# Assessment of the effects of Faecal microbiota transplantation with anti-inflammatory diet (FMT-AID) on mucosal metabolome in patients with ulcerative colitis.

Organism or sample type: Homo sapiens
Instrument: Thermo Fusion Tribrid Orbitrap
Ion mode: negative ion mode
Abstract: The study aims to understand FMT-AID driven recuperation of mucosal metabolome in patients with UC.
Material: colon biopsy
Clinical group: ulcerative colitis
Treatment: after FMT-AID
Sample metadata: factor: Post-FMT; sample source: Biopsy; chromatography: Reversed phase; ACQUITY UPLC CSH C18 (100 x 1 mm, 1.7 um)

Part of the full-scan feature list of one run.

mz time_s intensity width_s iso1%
336.1566 324 1.8e4 7 -
374.0295 324 1.6e4 12 -
461.9982 324 1.5e4 7 -
130.0589 324 1.3e4 256 -
469.0154 324 1.3e4 7 -
382.9770 324 1.2e4 11 -
566.0517 324 1.1e4 185 -
296.0132 324 1.0e4 9 -
301.0831 326 4.6e4 7 -
387.1888 326 3.1e4 16 -
273.0519 326 3.0e4 20 -
289.0719 326 2.0e4 7 -
236.0566 326 1.8e4 18 -
284.1618 326 1.3e4 7 -
386.2047 328 1.4e5 11 21
291.1352 328 1.2e5 9 -
142.0661 328 7.3e4 9 -
583.3603 328 4.6e4 7 -
497.1893 328 3.8e4 7 -
265.1196 328 3.5e4 9 -
90.9935 328 3.5e4 30 -
297.1557 328 3.3e4 7 -
237.0130 328 1.9e4 27 -
335.1362 328 1.8e4 7 -
414.2360 328 1.3e4 7 -
454.1923 328 1.3e4 7 -
108.0453 328 1.2e4 85 -
272.1618 329 4.5e4 12 -
464.2152 329 3.3e4 7 -
303.1716 329 3.0e4 9 -
220.0228 329 2.9e4 14 -
366.1308 329 1.2e4 12 -
259.0760 329 9.8e3 7 -
400.1979 331 1.6e5 9 21
803.3259 331 1.1e5 9 37
330.2036 331 1.1e5 9 17
227.1038 331 6.8e4 9 -
294.9778 331 4.7e4 7 -
240.9943 331 4.2e4 7 -
732.2886 331 4.0e4 7 -
